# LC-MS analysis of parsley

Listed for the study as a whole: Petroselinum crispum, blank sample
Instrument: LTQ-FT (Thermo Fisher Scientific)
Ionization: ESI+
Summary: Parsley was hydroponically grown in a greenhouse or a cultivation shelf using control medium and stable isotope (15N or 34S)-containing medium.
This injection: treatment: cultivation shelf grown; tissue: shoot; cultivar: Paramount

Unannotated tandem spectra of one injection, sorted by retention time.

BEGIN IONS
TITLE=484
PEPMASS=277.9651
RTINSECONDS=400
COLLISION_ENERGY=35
163.213 2
231.240 6
232.171 5
234.114 6
235.143 100
236.171 26
236.998 60
241.175 5
249.197 3
250.022 6
255.010 5
256.781 3
259.203 6
260.087 7
END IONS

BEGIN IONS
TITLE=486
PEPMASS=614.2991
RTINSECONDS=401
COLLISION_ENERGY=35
221.211 33
364.412 82
448.945 75
506.606 55
551.829 41
558.234 100
572.794 69
576.056 34
578.545 52
585.014 76
589.609 33
594.204 29
595.809 41
596.810 51
END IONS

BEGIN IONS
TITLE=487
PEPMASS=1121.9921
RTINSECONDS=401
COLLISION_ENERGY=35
556.191 4
666.096 7
678.009 4
738.243 3
766.454 6
778.108 21
789.990 13
858.160 6
878.074 38
890.181 50
891.273 10
990.092 100
991.107 9
1079.529 4
END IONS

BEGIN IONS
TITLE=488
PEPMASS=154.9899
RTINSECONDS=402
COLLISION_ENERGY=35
113.849 100
136.991 2
END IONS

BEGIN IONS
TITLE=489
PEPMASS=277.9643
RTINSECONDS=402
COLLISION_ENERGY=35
172.126 3
175.125 3
201.127 3
202.160 2
221.125 5
231.082 5
232.026 3
234.253 5
235.138 100
237.022 42
249.235 6
250.181 4
259.076 10
260.156 13
END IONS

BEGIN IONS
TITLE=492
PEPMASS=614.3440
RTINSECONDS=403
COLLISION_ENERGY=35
222.161 35
496.468 6
514.414 5
515.424 20
525.357 89
555.092 29
568.209 58
590.994 6
593.961 21
596.046 100
END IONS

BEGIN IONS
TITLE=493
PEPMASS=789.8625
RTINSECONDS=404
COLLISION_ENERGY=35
629.059 100
769.324 17
END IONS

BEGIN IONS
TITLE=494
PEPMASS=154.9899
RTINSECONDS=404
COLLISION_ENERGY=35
113.868 100
END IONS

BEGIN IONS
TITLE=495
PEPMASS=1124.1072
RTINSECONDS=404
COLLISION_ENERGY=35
680.910 13
768.605 45
879.032 22
892.239 100
991.247 43
1052.387 59
1064.843 40
1105.432 66
END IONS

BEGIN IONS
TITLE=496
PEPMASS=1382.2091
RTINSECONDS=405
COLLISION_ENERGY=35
1288.130 100
1360.950 16
END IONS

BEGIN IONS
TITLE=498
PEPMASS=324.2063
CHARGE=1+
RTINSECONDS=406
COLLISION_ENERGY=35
212.121 3
268.169 100
END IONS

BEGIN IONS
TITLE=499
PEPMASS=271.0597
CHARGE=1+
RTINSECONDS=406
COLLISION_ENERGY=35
119.058 18
145.152 10
147.059 8
152.910 100
154.001 8
158.139 9
203.021 73
211.019 10
225.048 22
227.070 10
229.229 34
230.031 32
243.058 26
253.198 57
END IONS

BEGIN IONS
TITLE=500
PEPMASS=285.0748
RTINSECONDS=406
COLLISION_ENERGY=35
123.065 8
147.072 8
167.113 16
197.252 12
197.947 8
223.029 21
225.174 20
239.226 21
243.216 24
243.940 47
257.047 11
258.092 79
267.017 55
270.118 100
END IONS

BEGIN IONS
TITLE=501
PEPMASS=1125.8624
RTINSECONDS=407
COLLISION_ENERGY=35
765.835 36
955.940 35
1046.244 45
1108.382 45
1109.699 100
END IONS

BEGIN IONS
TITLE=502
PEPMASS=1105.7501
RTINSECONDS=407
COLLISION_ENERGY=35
1011.366 44
1069.536 100
1087.625 85
END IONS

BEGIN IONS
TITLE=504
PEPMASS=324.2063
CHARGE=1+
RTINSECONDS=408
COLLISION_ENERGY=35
212.156 3
268.157 100
END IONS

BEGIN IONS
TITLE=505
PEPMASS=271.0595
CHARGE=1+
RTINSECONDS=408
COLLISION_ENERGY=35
119.078 21
120.873 11
145.013 27
152.996 100
171.194 8
203.083 56
211.174 15
215.240 10
225.151 22
229.021 46
229.941 34
235.017 9
243.032 36
253.180 83
END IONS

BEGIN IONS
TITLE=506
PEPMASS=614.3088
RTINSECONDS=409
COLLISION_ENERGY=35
267.885 14
358.258 29
506.874 20
513.974 31
554.421 8
561.426 29
567.653 8
569.893 27
572.930 88
575.419 18
576.458 15
583.792 16
585.969 8
596.457 100
END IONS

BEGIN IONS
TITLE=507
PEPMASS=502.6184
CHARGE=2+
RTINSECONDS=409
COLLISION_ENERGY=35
368.344 66
422.661 25
440.564 16
443.163 20
455.936 32
456.927 85
479.311 26
484.298 100
485.154 42
488.384 21
489.165 95
493.103 20
493.754 31
512.735 32
END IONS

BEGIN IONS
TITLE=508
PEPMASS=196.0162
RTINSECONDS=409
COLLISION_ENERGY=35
109.920 5
133.027 3
137.950 94
139.098 16
149.084 4
152.011 7
154.929 100
168.062 6
176.991 6
178.091 10
END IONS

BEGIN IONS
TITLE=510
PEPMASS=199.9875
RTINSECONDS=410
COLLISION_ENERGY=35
158.882 100
END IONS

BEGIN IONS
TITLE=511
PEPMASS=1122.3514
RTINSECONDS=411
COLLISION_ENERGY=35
666.149 3
667.339 2
677.990 2
745.983 5
778.024 7
779.169 5
858.342 4
878.083 25
879.251 7
890.140 27
891.214 6
990.127 100
991.126 28
1009.766 2
END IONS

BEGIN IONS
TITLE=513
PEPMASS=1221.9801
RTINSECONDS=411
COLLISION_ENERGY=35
646.203 6
666.604 4
766.207 5
778.208 9
865.995 10
878.238 23
890.102 20
899.263 4
970.185 4
978.049 38
979.031 7
990.094 41
1090.137 100
1091.166 13
END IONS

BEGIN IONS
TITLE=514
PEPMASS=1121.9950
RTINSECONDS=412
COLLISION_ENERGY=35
658.262 3
758.504 4
766.431 15
778.293 11
779.154 4
790.036 7
837.155 4
878.231 17
879.132 3
890.150 31
891.064 6
971.179 3
990.232 100
991.171 19
END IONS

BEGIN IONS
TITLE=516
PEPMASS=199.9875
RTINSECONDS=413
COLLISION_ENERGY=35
158.870 100
END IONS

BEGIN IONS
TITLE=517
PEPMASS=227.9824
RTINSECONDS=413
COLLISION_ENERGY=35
186.886 100
END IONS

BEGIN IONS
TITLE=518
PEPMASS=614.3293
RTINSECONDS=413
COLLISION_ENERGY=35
223.116 28
552.057 16
554.805 17
568.049 48
568.761 37
572.879 35
578.759 20
581.775 46
588.648 14
596.082 100
597.494 37
601.184 19
604.739 33
END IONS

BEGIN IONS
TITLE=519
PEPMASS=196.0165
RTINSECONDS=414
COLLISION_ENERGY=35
138.025 86
139.091 11
151.975 9
154.924 100
162.997 2
166.858 3
172.917 4
177.906 13
END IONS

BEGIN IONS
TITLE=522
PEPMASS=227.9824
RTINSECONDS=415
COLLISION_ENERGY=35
186.850 100
END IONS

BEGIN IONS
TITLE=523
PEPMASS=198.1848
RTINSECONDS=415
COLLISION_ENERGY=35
66.923 17
68.989 22
81.033 22
82.930 42
93.041 23
95.070 30
96.920 43
100.085 18
107.072 30
110.938 18
114.123 18
120.941 26
156.963 100
180.086 27
END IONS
